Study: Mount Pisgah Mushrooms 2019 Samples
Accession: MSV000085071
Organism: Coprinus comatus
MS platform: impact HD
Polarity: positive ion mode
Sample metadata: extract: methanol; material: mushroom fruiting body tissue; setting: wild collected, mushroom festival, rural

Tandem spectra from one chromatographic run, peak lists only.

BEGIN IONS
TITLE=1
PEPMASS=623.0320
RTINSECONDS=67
289.9294 6
331.9430 7
351.9522 6
393.9619 13
413.9705 9
415.9644 8
455.9820 14
457.9810 4
475.9901 14
477.9846 30
540.0044 78
541.0058 7
558.0154 24
623.0319 100
END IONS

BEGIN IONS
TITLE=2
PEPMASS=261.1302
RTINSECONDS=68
70.0328 6
72.0501 4
84.0143 100
84.9291 5
84.9966 4
86.0672 99
87.0710 5
102.0287 5
113.0316 5
114.0283 8
120.0543 5
121.0391 7
129.0776 6
130.0255 21
131.0288 6
132.0558 30
132.0762 26
133.0059 5
142.0263 45
144.0562 40
145.0605 8
152.0838 12
154.0622 5
159.0700 26
160.0545 6
160.0699 5
169.0662 8
170.0405 16
170.0960 12
175.0685 6
198.0932 48
199.0961 4
202.1235 6
203.0609 8
216.1039 5
244.1027 9
END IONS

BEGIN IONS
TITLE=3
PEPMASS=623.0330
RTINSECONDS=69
289.9311 5
331.9446 6
351.9492 6
353.9459 4
393.9624 15
395.9607 4
413.9713 8
415.9675 10
455.9809 11
457.9785 5
475.9903 14
477.9843 26
478.9880 5
540.0034 74
541.0074 7
558.0135 22
623.0313 100
END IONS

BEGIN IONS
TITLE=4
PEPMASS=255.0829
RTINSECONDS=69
70.0335 10
82.0353 3
93.0428 4
103.0274 3
105.0440 8
110.0442 4
116.0448 3
119.0222 3
119.0455 3
120.0546 100
121.0587 7
123.0281 3
124.0181 3
130.0249 3
136.0500 11
142.0602 4
143.0443 3
145.0561 3
146.0377 15
147.0648 4
148.0521 13
149.0475 4
150.1056 5
152.0444 3
154.0671 3
162.0712 2
164.0489 95
165.0518 8
166.0590 2
173.0490 2
179.0490 4
191.0624 27
196.1163 8
210.1288 8
228.1433 3
238.1080 2
END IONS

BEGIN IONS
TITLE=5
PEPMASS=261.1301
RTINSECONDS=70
81.0053 5
82.0363 7
84.0142 98
84.0508 15
86.0286 9
86.0667 100
95.0323 6
102.0288 6
103.0272 5
105.0425 6
111.0166 7
117.0346 5
120.0544 12
130.0252 36
130.9748 10
132.0187 7
132.0757 29
142.0271 28
143.0302 6
144.0566 17
145.0619 8
149.0360 5
152.0845 7
156.0439 9
157.0443 6
158.0363 9
159.0689 13
169.0638 20
170.0926 8
175.0658 13
198.0928 40
203.0609 7
216.0950 9
220.0893 7
238.1019 6
244.1039 13
END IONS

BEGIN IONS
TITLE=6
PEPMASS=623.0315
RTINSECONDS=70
331.9442 8
351.9505 7
393.9645 16
413.9708 13
415.9656 9
455.9823 17
457.9776 4
475.9901 20
477.9853 30
540.0036 90
541.0063 8
558.0121 29
623.0314 100
END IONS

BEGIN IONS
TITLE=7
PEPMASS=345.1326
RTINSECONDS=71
84.0143 5
84.0517 5
86.0299 7
96.9976 4
102.0284 4
111.0165 5
116.0443 6
118.0589 6
120.0563 5
123.0182 3
124.0148 4
130.0263 4
130.9766 5
143.0078 41
145.0365 4
156.0763 4
175.0993 4
183.0694 15
184.0785 6
185.0849 5
195.0708 4
200.1098 16
202.0866 5
212.0757 4
220.0882 4
225.0826 100
226.0868 10
232.1206 3
238.1053 4
255.0951 9
267.0891 4
309.1068 16
310.1104 4
310.1516 11
311.1576 4
345.1297 30
END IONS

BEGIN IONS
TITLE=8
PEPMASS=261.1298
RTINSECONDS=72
70.0326 8
84.0142 53
84.9305 4
86.0673 34
91.0243 6
114.0297 5
115.0272 4
117.0429 4
120.0505 4
121.0382 4
123.0246 4
128.0416 5
129.0308 4
130.0380 15
130.0608 5
132.0208 7
132.0570 6
132.0768 4
142.0289 8
143.0475 4
144.0570 100
145.0595 17
152.0848 8
157.0566 12
158.0372 12
159.0436 5
159.0689 7
169.0703 4
172.0721 4
173.0826 5
175.0670 9
198.0904 9
199.0966 5
216.0949 6
220.0891 4
221.0801 4
END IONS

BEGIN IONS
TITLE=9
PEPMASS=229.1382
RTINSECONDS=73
70.0328 24
72.0488 18
86.0662 39
103.0246 3
105.0424 6
109.0363 1
116.0441 100
117.0480 3
132.0760 2
229.1419 1
END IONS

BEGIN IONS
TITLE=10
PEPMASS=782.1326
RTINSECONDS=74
143.0499 1
144.0571 100
145.0601 12
161.0849 18
162.0884 3
622.0290 17
623.0306 3
END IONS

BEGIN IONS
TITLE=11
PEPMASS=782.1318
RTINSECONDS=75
143.0474 1
144.0572 100
145.0607 11
161.0854 17
162.0885 3
622.0288 17
623.0321 2
END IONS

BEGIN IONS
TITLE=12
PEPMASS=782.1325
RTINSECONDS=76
143.0493 1
144.0571 100
145.0609 13
161.0853 17
162.0882 3
622.0276 18
623.0331 2
END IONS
